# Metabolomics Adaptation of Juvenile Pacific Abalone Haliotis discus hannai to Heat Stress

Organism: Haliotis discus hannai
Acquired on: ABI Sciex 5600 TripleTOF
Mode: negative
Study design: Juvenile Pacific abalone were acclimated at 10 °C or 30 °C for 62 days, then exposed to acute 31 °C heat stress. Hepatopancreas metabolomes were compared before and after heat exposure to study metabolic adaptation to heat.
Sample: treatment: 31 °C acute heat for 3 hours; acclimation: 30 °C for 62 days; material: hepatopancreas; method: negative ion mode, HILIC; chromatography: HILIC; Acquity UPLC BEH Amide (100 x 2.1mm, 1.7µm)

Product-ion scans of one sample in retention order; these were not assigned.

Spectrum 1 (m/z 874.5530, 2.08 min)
122.9747(1.00); 790.5372(0.45); 764.5034(0.17); 864.5639(0.12); 94.9817(0.10); 693.4617(0.06); 79.9586(0.05); 255.2317(0.03); 301.2299(0.03); 303.2259(0.03); 719.4650(0.03); 724.4984(0.03); 727.3988(0.03); 762.4997(0.03); 778.5202(0.03); 789.5142(0.03); 800.5256(0.03); 802.5428(0.03); 814.5345(0.03); 815.4572(0.03); 61.9877(0.02); 92.9249(0.02); 121.9902(0.02); 135.0481(0.02); 137.9838(0.02); 140.9795(0.02); 506.3102(0.02); 691.2948(0.02)

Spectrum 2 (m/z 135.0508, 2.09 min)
79.9585(1.00); 91.0581(1.00); 93.0346(0.67); 106.0386(0.67); 59.0093(0.33); 61.9921(0.33); 73.0331(0.33); 80.9682(0.33); 85.0251(0.33); 107.0598(0.33); 107.9764(0.33); 41.0038(0.29); 43.0194(0.29); 51.0229(0.29); 55.0191(0.29); 64.0143(0.29); 65.0166(0.29); 71.0116(0.29); 74.9904(0.29); 76.9686(0.29); 78.9164(0.29); 92.0275(0.29); 99.9256(0.29)

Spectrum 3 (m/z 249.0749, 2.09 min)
135.0284(1.00); 108.0187(0.20); 92.0262(0.13); 149.0458(0.08); 59.0104(0.02); 80.9606(0.02); 106.0400(0.02); 107.0380(0.02); 147.0299(0.02); 177.0469(0.02); 177.9906(0.02); 225.1535(0.02); 65.0189(0.01); 65.9925(0.01); 79.9560(0.01); 87.0074(0.01); 90.0378(0.01); 91.0313(0.01); 94.9803(0.01); 119.0220(0.01); 123.0447(0.01); 133.0062(0.01); 134.0260(0.01); 136.0083(0.01); 137.0362(0.01); 150.0236(0.01); 151.0149(0.01); 162.0012(0.01)

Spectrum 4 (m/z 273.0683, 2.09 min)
165.0634(1.00); 123.0541(0.14); 59.0147(0.08); 80.9632(0.03); 82.0275(0.03); 104.0323(0.02); 91.0554(0.01); 100.0394(0.01); 110.0230(0.01); 106.9813(0.01)

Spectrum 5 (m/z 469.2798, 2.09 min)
255.2337(1.00); 451.2393(0.43); 165.0688(0.18); 213.0175(0.10); 195.0031(0.08); 152.9970(0.06); 122.9792(0.05); 242.1769(0.04); 94.9776(0.02); 138.9809(0.02); 169.0977(0.02); 184.0731(0.02); 273.0483(0.02); 403.1641(0.02); 59.0115(0.01); 61.9910(0.01); 78.9589(0.01); 79.9548(0.01); 80.9619(0.01); 104.0409(0.01); 111.0188(0.01); 120.9740(0.01); 154.0470(0.01); 167.0500(0.01); 180.0325(0.01); 203.0719(0.01); 212.0689(0.01); 218.0390(0.01)

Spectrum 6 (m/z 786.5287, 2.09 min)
736.4926(1.00); 301.2151(0.18); 255.2315(0.10); 227.1972(0.04); 451.2483(0.04); 712.4855(0.04); 452.2668(0.03); 734.4917(0.03); 257.2223(0.02); 275.2098(0.02); 277.2020(0.02); 291.2071(0.02); 329.2426(0.02); 502.2799(0.02); 726.5041(0.02); 736.7519(0.02); 754.4993(0.02); 122.9808(0.01); 153.0005(0.01); 263.1316(0.01); 301.0858(0.01); 303.2526(0.01); 305.2552(0.01); 317.2144(0.01); 325.1779(0.01); 434.2640(0.01); 469.2521(0.01); 480.3060(0.01)

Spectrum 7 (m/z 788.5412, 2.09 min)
738.4999(1.00); 736.4811(0.45); 301.2224(0.12); 275.1982(0.07); 303.2330(0.05); 714.5013(0.05); 307.2596(0.04); 315.1928(0.04); 786.5234(0.04); 227.1993(0.03); 255.2292(0.03); 277.2161(0.03); 257.2403(0.02); 480.3183(0.02); 667.4208(0.02)

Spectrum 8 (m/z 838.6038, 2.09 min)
764.5222(1.00); 738.4999(0.09); 301.2199(0.04); 255.2315(0.01)

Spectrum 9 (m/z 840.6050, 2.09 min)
766.5363(1.00); 764.5184(0.32); 778.5353(0.14); 719.4645(0.12); 720.4600(0.08); 763.5045(0.04); 693.4501(0.04); 255.2270(0.04); 838.5685(0.03); 303.2306(0.03); 790.5367(0.03); 301.2126(0.03); 765.5173(0.02); 87.0087(0.02); 480.3029(0.02); 419.2499(0.01); 315.2252(0.01)

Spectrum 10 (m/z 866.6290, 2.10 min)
792.5491(1.00); 766.5402(0.35); 719.4570(0.08); 804.5540(0.07); 745.4745(0.07); 778.5275(0.06); 840.5637(0.06); 87.0074(0.06); 303.2306(0.05); 720.4562(0.05); 329.2426(0.04); 746.4839(0.04); 816.5607(0.04); 301.2175(0.03); 789.5295(0.03); 281.2480(0.03); 764.5261(0.02); 113.0013(0.02); 255.2292(0.02); 693.4538(0.02); 763.5007(0.02); 791.5525(0.02); 807.5223(0.02); 115.0406(0.01); 315.2327(0.01); 752.4664(0.01); 765.5289(0.01); 790.5485(0.01)

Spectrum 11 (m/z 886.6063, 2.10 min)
736.4849(1.00); 792.5571(0.89); 812.5138(0.86); 866.5851(0.27); 135.0447(0.20); 301.2102(0.15); 122.9761(0.12); 804.5540(0.09); 824.5472(0.09); 91.0554(0.07); 131.0717(0.07); 745.4745(0.07); 746.4686(0.07); 750.4940(0.07); 765.4590(0.07); 809.4923(0.07); 59.0115(0.05); 303.2354(0.05); 536.3105(0.05); 709.4429(0.05); 719.4683(0.05); 735.4861(0.05); 739.4244(0.05); 764.5145(0.05); 766.4585(0.05); 790.5683(0.05); 807.5143(0.05); 811.5287(0.05)

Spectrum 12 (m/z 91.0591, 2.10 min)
59.9696(1.00); 74.9916(1.00); 75.9634(1.00); 44.9966(0.43)
